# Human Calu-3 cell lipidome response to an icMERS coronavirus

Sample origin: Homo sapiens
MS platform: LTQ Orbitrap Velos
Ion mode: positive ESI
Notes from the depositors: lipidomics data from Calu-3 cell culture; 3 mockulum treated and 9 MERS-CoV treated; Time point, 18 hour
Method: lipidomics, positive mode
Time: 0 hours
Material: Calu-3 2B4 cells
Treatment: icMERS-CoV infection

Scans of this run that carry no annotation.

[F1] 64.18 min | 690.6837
- 565.3929(100)
- 579.4599(51)
- 672.6194(47)
- 496.6577(37)
- 632.7580(34)
- 673.6714(29)
- 183.9954(12)
- 453.3441(10)
- 439.3809(8)
- 630.6926(7)
- 549.5560(5)
- 655.7692(4)

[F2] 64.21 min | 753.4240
- 379.3613(100)
- 361.3698(36)
- 736.3950(22)
- 339.9921(21)
- 735.5710(7)

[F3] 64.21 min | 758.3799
- 184.0730(100)
- 339.2889(33)
- 367.3199(32)
- 758.3825(30)
- 395.3512(24)
- 392.2922(6)
- 420.3229(5)

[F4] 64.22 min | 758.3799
- 420.3500(100)
- 392.3073(93)
- 364.2762(57)
- 740.5587(44)
- 184.0107(28)
- 367.3307(24)
- 395.3672(23)
- 339.3267(19)
- 281.0362(11)
- 503.2567(10)
- 698.5781(9)
- 429.2146(6)
- 446.3782(6)
- 617.7554(6)
- 390.3526(5)

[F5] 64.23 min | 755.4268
- 379.3260(100)
- 381.3794(74)
- 738.1470(64)
- 380.3463(58)
- 361.3557(30)
- 363.3652(24)
- 341.9384(21)
- 339.9454(18)
- 362.3475(18)
- 695.5742(11)
- 340.9479(11)
- 736.7178(6)
- 696.5096(6)

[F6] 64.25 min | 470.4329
- 329.2049(100)

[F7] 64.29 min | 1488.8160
- 874.7068(100)
- 1471.7278(76)
- 814.7549(71)
- 1444.8403(61)
- 876.6080(59)
- 636.4204(58)
- 1474.0321(50)
- 854.5127(45)
- 1433.4062(41)
- 1416.2733(39)
- 848.6797(34)
- 744.9227(32)
- 929.6808(31)
- 534.6372(30)
- 865.6228(30)
- 897.7616(25)
- 1020.1763(24)
- 1170.9409(22)
- 621.6687(22)
- 1426.5264(20)
- 1395.7207(18)
- 1191.2092(18)

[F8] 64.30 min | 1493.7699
- 1476.3284(100)
- 891.6589(95)
- 873.5944(79)
- 603.6823(66)
- 1449.6698(63)
- 1434.8979(44)
- 1213.8958(25)
- 877.6378(23)
- 776.9387(22)
- 1431.5934(22)
- 869.6095(21)
- 896.6298(20)
- 801.0631(18)
- 853.7217(16)
- 720.6144(16)
- 609.5268(15)
- 893.5444(15)
- 1322.0552(14)
- 901.6764(14)
- 957.7572(14)
- 871.7032(13)
- 1196.8536(13)

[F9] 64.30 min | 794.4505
- 184.0729(100)
- 735.5275(13)
- 146.9817(13)
- 164.0080(9)
- 751.5577(9)
- 120.9659(6)

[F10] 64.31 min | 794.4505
- 735.5651(100)
- 751.6039(61)
- 184.0055(25)
- 653.6310(25)
- 734.5064(13)
- 669.6627(9)
- 776.6741(8)
- 647.6768(6)
- 670.6962(6)
- 427.3482(4)
- 614.7553(4)

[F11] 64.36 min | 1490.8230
- 899.4844(100)
- 874.6174(73)
- 900.5255(68)
- 873.6990(44)
- 1473.5886(41)
- 1210.9114(40)
- 985.3760(35)
- 1426.5621(31)
- 1209.9241(30)
- 1247.1562(26)
- 592.7449(23)
- 1236.4738(23)
- 1359.2504(23)
- 735.6775(20)
- 887.6003(18)
- 831.5275(17)
- 1463.2324(17)
- 1046.0382(17)
- 1133.2743(17)
- 1377.3065(16)
- 615.7762(16)
- 1417.4515(15)

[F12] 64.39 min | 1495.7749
- 892.6621(100)
- 1477.7390(84)
- 873.5571(55)
- 897.4901(39)
- 893.6553(27)
- 1418.4484(19)
- 599.7875(17)
- 876.5315(17)
- 821.9009(16)
- 875.5614(16)
- 1067.8860(16)
- 847.4774(15)
- 1278.0752(14)
- 919.5587(14)
- 427.1227(13)
- 1262.1315(13)
- 829.6132(13)
- 1478.6865(13)
- 600.5339(12)
- 723.6284(11)
- 804.9688(11)
- 874.4491(11)

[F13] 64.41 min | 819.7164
- 184.0105(100)
- 185.0110(25)
- 801.9236(12)
- 186.0180(9)

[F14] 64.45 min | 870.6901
- 183.9555(100)
- 827.5712(18)
- 811.6617(14)
- 852.8132(10)
- 685.6849(8)
- 810.5612(6)
- 769.4827(6)

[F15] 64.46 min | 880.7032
- 880.7101(100)
- 184.0732(31)
- 185.0769(6)
- 186.0777(2)

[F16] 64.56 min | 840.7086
- 781.7161(100)
- 660.7731(54)
- 678.7847(23)
- 780.7767(21)
- 659.8238(19)
- 677.8073(8)
- 658.7667(7)
- 662.8591(6)

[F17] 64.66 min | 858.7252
- 815.6566(100)
- 840.8639(21)
- 717.7729(18)
- 474.4713(17)
- 673.6510(15)
- 798.7032(14)
- 799.6763(14)
- 183.9865(13)
- 816.6741(12)
- 735.7905(8)
- 659.7349(8)
- 771.5787(7)
- 840.1378(7)
- 496.4677(6)
- 800.7953(6)
- 841.8611(6)
- 385.2896(5)
- 772.6777(4)

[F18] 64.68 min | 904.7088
- 183.9595(100)
- 844.6476(23)
- 845.7301(23)
- 886.7689(23)
- 763.6896(20)
- 887.7000(19)
- 710.9894(16)
- 710.1670(11)
- 592.5526(9)
- 520.4931(8)
- 721.7689(8)
- 846.7771(7)
- 885.8571(6)
- 822.6482(6)
- 605.6481(5)
- 817.6622(5)
- 868.6609(5)
- 843.9974(5)
- 869.6829(5)

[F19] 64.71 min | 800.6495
- 184.0151(100)
- 740.7097(53)
- 659.7178(41)
- 741.7039(33)
- 782.8454(13)
- 757.7328(8)
- 781.9211(7)
- 739.8527(6)

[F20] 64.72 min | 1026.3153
- 237.0790(100)
- 238.0795(25)
- 311.0970(6)
- 163.0601(5)
- 223.0636(4)

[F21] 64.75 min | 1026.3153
- 977.2558(100)
- 236.9549(12)
- 976.3380(11)
- 755.1771(6)

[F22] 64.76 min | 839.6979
- 656.6303(100)
- 780.6219(65)
- 146.9817(25)
- 292.2994(18)
- 264.2683(12)
- 293.3029(11)
- 634.6489(7)
- 265.2716(7)
- 839.6926(6)
- 659.6517(6)

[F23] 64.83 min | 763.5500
- 184.0731(100)
- 185.0768(19)
- 100.1117(13)
- 186.0775(9)

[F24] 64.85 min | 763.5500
- 184.0130(100)
- 578.6202(27)
- 745.6915(22)
- 664.5027(22)
- 185.0103(19)
- 744.7527(12)
- 639.7505(11)
- 663.5276(10)
- 622.7284(10)
- 703.7477(8)
- 665.5934(8)
- 185.9459(7)
- 617.7321(7)
- 746.6012(5)
- 702.7338(4)

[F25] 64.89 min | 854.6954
- 184.0047(100)
- 713.7324(68)
- 795.6916(14)
- 794.6905(10)
- 836.8597(6)
- 655.6094(5)
- 712.8597(4)

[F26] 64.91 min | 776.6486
- 184.0047(100)
- 392.3199(11)
- 591.6055(11)
- 758.7571(6)
- 577.6015(5)

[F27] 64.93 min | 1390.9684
- 1373.1908(100)
- 728.5511(83)
- 727.5736(78)
- 685.5283(72)
- 871.4463(61)
- 686.5618(60)
- 817.4692(57)
- 843.6296(52)
- 1372.2595(36)
- 1346.9030(36)
- 1332.2230(34)
- 1374.1558(33)
- 825.7863(32)
- 1330.2371(30)
- 1331.1903(25)
- 856.5837(22)
- 1110.2063(21)
- 1329.1161(21)
- 1333.2043(20)
- 840.5187(20)
- 563.3571(19)
- 1027.0375(16)

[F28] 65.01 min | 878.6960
- 183.9956(100)
- 737.7511(51)
- 818.7411(48)
- 819.7456(38)
- 860.8602(4)

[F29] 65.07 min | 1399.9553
- 575.6588(100)
- 1382.2295(93)
- 1381.4196(74)
- 1340.3215(66)
- 824.5159(58)
- 1356.2360(37)
- 873.8904(32)
- 839.8413(32)
- 827.6440(30)
- 1339.4692(30)
- 794.6686(27)
- 549.7241(27)
- 822.6726(24)
- 825.6469(24)
- 573.5563(23)
- 852.6248(21)
- 1268.4023(21)
- 1242.6630(21)
- 850.6763(20)
- 823.5122(19)
- 522.5524(18)
- 853.6562(18)

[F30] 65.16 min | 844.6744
- 183.9865(100)
- 785.5682(33)
- 659.6559(24)
- 826.6432(12)
- 786.7432(7)

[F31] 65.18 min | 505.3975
- 487.5277(100)
- 496.9216(20)
- 488.5096(19)
- 445.5241(12)
- 469.4730(10)
- 281.1872(9)
- 447.5399(9)
- 283.1447(8)
- 463.3369(7)
- 417.2666(7)
- 137.0814(7)
- 301.1662(6)
- 486.7513(6)
- 449.5374(5)
- 431.4000(5)
- 151.1630(5)
- 459.8494(5)
- 361.4392(5)
- 193.2311(4)
- 123.0918(4)

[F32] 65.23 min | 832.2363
- 355.0692(100)
- 281.0507(53)
- 221.0841(53)
- 341.0173(33)
- 149.0447(29)
- 299.0611(28)
- 415.0362(23)
- 285.0092(18)
- 225.0426(16)
- 359.0280(16)
- 266.9987(15)
- 400.9837(14)
- 147.0654(13)
- 239.0948(12)
- 184.0730(10)
- 207.0319(8)
- 326.9650(8)
- 344.9759(7)
- 429.0883(5)

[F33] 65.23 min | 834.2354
- 355.0693(100)
- 221.0841(67)
- 357.0671(66)
- 281.0506(58)
- 356.0700(47)
- 149.0447(40)
- 341.0170(31)
- 299.0609(30)
- 282.0513(22)
- 283.0477(22)
- 225.0425(21)
- 147.0655(20)
- 415.0354(19)
- 417.0338(18)
- 285.0091(17)
- 239.0948(16)
- 222.0847(16)
- 343.0158(15)
- 223.0805(14)
- 266.9984(13)
- 359.0283(13)
- 301.0591(12)

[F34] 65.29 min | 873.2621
- 599.5628(100)
- 813.5409(69)
- 855.0159(49)
- 184.0406(46)
- 855.9113(39)
- 814.6368(37)
- 687.6891(26)
- 688.7417(18)
- 829.6865(11)
- 274.9716(10)
- 790.6542(10)
- 798.8909(9)
- 771.6061(8)
- 772.6508(8)
- 185.0373(7)
- 830.7773(7)
- 815.6608(7)
- 784.9270(7)
- 856.8795(7)
- 548.3517(6)
- 186.0675(6)
- 812.1298(6)

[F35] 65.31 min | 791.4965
- 435.4277(100)
- 606.6103(52)
- 417.4343(49)
- 649.6875(23)
- 322.0098(20)
- 183.9680(19)
- 650.6651(14)
- 773.9050(14)
- 774.5434(10)
- 667.6406(9)
- 605.6449(9)
- 645.6216(7)
- 693.6795(6)
- 648.8394(6)
- 772.6865(5)
- 731.5526(5)

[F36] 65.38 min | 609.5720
- 591.7066(100)
- 268.2767(73)
- 267.2266(60)
- 590.7416(27)
- 269.2592(22)
- 249.2415(14)
- 250.2487(12)
- 313.3260(9)
- 137.0348(8)
- 151.0868(8)
- 592.4640(8)
- 341.4214(6)
- 239.2780(5)
- 367.3627(5)
- 325.3422(5)
- 324.3898(5)

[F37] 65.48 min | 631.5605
- 631.5587(100)
- 264.2683(3)
- 292.2993(1)
- 454.9734(1)
- 282.2791(1)

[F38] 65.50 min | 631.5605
- 613.7076(100)
- 612.7516(37)

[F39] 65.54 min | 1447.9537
- 875.5312(100)
- 847.4958(92)
- 873.5297(69)
- 849.5162(56)
- 601.5895(35)
- 573.5468(30)
- 599.5719(23)
- 575.5486(21)
- 872.5507(14)
- 871.5143(9)
- 854.5090(8)
- 853.4741(7)
- 855.4921(6)
- 829.5166(6)
- 848.8571(5)
- 857.4622(4)

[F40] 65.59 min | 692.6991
- 184.0730(100)
- 109.1006(5)

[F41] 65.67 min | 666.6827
- 311.2943(100)
- 497.2721(47)
- 498.2755(41)
- 550.8646(37)
- 554.3369(32)
- 648.6553(31)
- 553.3370(30)
- 606.6496(19)
- 283.2608(17)
- 267.2871(16)
- 542.4888(16)
- 266.2836(13)
- 327.1728(12)
- 610.3928(11)
- 624.6127(11)
- 309.2775(11)
- 472.9525(9)
- 109.1012(7)
- 349.3537(6)
- 499.4406(6)
- 211.7769(6)
- 419.7832(6)

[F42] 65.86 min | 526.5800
- 526.5826(100)
- 297.3347(37)
- 269.3034(33)
- 507.5698(28)
- 268.3004(28)
- 296.3317(24)
- 508.5730(9)
- 298.3383(5)
- 270.3069(4)
- 301.3297(4)
- 273.2984(4)
- 272.2950(3)
- 300.3263(3)

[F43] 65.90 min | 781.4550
- 407.4387(100)
- 389.4437(44)
- 340.0363(18)
- 764.6288(13)
- 763.8619(7)
- 656.7447(5)

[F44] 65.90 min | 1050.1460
- 525.5787(100)
- 526.5817(58)
- 524.5759(48)
- 527.5852(5)

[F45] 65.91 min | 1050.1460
- 525.6412(100)
- 524.7391(49)
- 526.5380(42)

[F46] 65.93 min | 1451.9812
- 274.9690(100)
- 602.5223(25)
- 576.5066(25)
- 575.5028(20)
- 601.5187(16)
- 603.5268(13)
- 256.9586(13)
- 577.5096(11)
- 275.9725(9)
- 276.9733(5)
- 95.0852(5)
- 176.9921(5)

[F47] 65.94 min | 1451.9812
- 876.6072(100)
- 850.5737(93)
- 875.6473(81)
- 849.6249(76)
- 877.5660(36)
- 602.6555(30)
- 575.6381(28)
- 601.6622(28)
- 576.6251(27)
- 851.5568(24)
- 848.7151(18)
- 878.5673(16)
- 603.6449(12)
- 847.6289(10)
- 577.6198(6)
- 858.6139(5)
- 574.7078(5)
- 604.6559(5)
- 879.5671(4)
- 832.6071(4)

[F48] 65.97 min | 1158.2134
- 1140.1073(100)
- 532.4983(29)
- 1140.9398(26)
- 533.5081(23)
- 1098.3807(17)
- 1122.4292(11)
- 1114.4189(9)
- 634.9435(9)
- 355.2244(9)
- 877.6735(9)
- 557.0505(9)
- 1097.3621(9)
- 929.9062(9)
- 469.1061(8)
- 1128.4089(8)
- 1035.6200(8)
- 889.2838(7)
- 1070.3591(7)
- 897.9475(7)
- 1135.5822(7)
- 1094.6926(6)
- 1115.2087(6)

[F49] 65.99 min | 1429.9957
- 906.8235(100)
- 853.6292(36)
- 905.8719(35)
- 575.7261(32)
- 1412.2012(30)
- 852.6432(28)
- 1369.3286(26)
- 1237.2369(22)
- 601.6249(22)
- 703.6228(20)
- 857.6149(20)
- 904.9072(19)
- 851.6334(18)
- 1387.5624(17)
- 1398.6946(15)
- 1170.1980(14)
- 580.9598(14)
- 602.7684(14)
- 1048.9419(13)
- 577.6600(13)
- 863.5162(13)
- 907.5272(13)

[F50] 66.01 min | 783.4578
- 407.4064(100)
- 409.4615(71)
- 408.4294(48)
- 391.3966(40)
- 766.4539(28)
- 390.4113(22)
- 723.6054(19)
- 340.0624(17)
- 724.5554(17)
- 765.7373(11)
- 342.0370(10)
- 319.3243(5)
- 341.0692(5)
- 599.5866(4)

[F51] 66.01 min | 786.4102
- 184.0729(100)
- 786.4136(23)
- 395.3509(18)
- 339.2887(9)

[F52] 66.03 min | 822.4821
- 763.6505(100)
- 184.0035(97)
- 779.7242(52)
- 804.8602(26)
- 724.6217(11)
- 681.7067(10)
- 804.0198(7)
- 637.6978(7)
- 639.6742(6)
- 523.5237(5)

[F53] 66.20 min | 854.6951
- 184.0369(100)
- 811.7061(18)
- 795.7233(15)
- 713.7457(15)
- 810.6550(12)
- 794.7619(11)
- 712.7499(6)
- 836.8475(6)
- 504.4006(5)

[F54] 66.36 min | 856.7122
- 183.9977(100)
- 715.7766(45)
- 838.9741(9)
- 769.5173(4)

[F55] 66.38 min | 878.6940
- 819.6646(100)
- 183.9746(14)
- 604.6646(5)

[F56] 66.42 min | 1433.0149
- 1415.1932(100)
- 1388.9712(50)
- 858.6810(46)
- 871.6904(46)
- 1371.3486(42)
- 885.6238(42)
- 845.6920(42)
- 853.6111(40)
- 1417.0132(38)
- 1372.6471(36)
- 1414.4949(36)
- 831.5632(34)
- 908.9978(32)
- 841.6072(31)
- 859.7737(30)
- 868.4543(29)
- 872.6429(28)
- 863.4451(27)
- 1359.4166(22)
- 782.7174(22)
- 1348.3568(22)
- 777.4579(20)

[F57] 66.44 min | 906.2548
- 184.0730(100)
- 355.0693(71)
- 341.0173(63)
- 221.0841(53)
- 281.0507(36)
- 359.0280(34)
- 149.0446(25)
- 429.0879(22)
- 225.0426(21)
- 299.0611(20)
- 285.0093(14)
- 415.0360(13)
- 400.9839(13)
- 239.0947(12)
- 266.9987(12)
- 147.0654(12)
- 207.0319(12)
- 185.0767(6)
- 295.1027(4)

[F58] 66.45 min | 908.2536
- 184.0730(100)
- 355.0693(83)
- 221.0841(83)
- 341.0172(72)
- 149.0447(53)
- 281.0507(52)
- 357.0671(44)
- 343.0149(39)
- 356.0698(39)
- 359.0279(37)
- 225.0426(36)
- 342.0178(34)
- 299.0610(26)
- 147.0654(23)
- 285.0090(22)
- 361.0256(22)
- 429.0880(21)
- 239.0948(20)
- 431.0862(19)
- 207.0320(19)
- 282.0520(18)
- 360.0280(16)

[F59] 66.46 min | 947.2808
- 929.8749(100)
- 928.9001(99)
- 888.9966(50)
- 887.7933(43)
- 865.8546(35)
- 886.8143(26)
- 864.8901(25)
- 930.8422(16)
- 901.9840(15)
- 912.0829(15)
- 910.8630(13)
- 890.0869(10)
- 665.5400(10)
- 663.7048(10)
- 845.7581(9)
- 805.7385(9)
- 859.9707(8)
- 859.0615(8)
- 862.8088(8)
- 269.0746(8)
- 677.6183(8)
- 875.1795(8)

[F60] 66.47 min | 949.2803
- 931.8590(100)
- 931.0026(95)
- 864.8894(48)
- 888.8364(33)
- 890.9236(30)
- 889.8821(27)
- 866.7742(24)
- 932.8422(19)
- 676.6619(17)
- 905.8939(16)
- 756.0648(14)
- 641.7780(14)
- 666.9468(12)
- 771.2560(12)
- 861.2053(11)
- 902.5428(11)
- 914.0151(11)
- 561.4689(10)
- 551.2316(10)
- 940.3654(10)
- 539.3618(10)
- 341.2244(10)

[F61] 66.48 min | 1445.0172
- 871.4674(100)
- 853.4808(56)
- 1427.1721(15)
- 897.5585(14)
- 827.5851(12)
- 845.3976(12)
- 879.5869(12)
- 843.3300(11)
- 899.5760(11)
- 575.5503(9)
- 881.5326(8)
- 849.4091(8)
- 844.2053(6)
- 717.4776(6)
- 1191.8364(5)
- 825.6095(5)
- 851.6459(5)
- 872.6365(4)

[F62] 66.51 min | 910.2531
- 357.0669(100)
- 221.0842(95)
- 343.0153(81)
- 184.0731(74)
- 149.0446(68)
- 355.0694(67)
- 341.0174(57)
- 356.0699(57)
- 223.0804(48)
- 281.0508(48)
- 342.0176(47)
- 283.0480(46)
- 361.0252(42)
- 225.0425(42)
- 147.0654(36)
- 222.0851(33)
- 358.0672(33)
- 431.0854(32)
- 359.0296(31)
- 299.0611(30)
- 344.0158(27)
- 282.0518(27)

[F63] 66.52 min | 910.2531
- 431.1124(100)
- 430.1174(52)
- 432.1083(50)
- 357.0744(48)
- 429.1232(42)
- 433.0953(37)
- 355.0577(35)
- 356.0753(27)
- 343.0082(25)
- 893.0221(21)
- 340.9866(17)
- 358.0383(16)
- 342.0278(14)
- 359.0656(14)
- 283.0063(10)
- 344.0110(9)
- 891.8378(8)
- 281.0347(8)
- 505.2294(7)
- 345.0040(7)
- 269.0007(7)
- 266.9280(6)
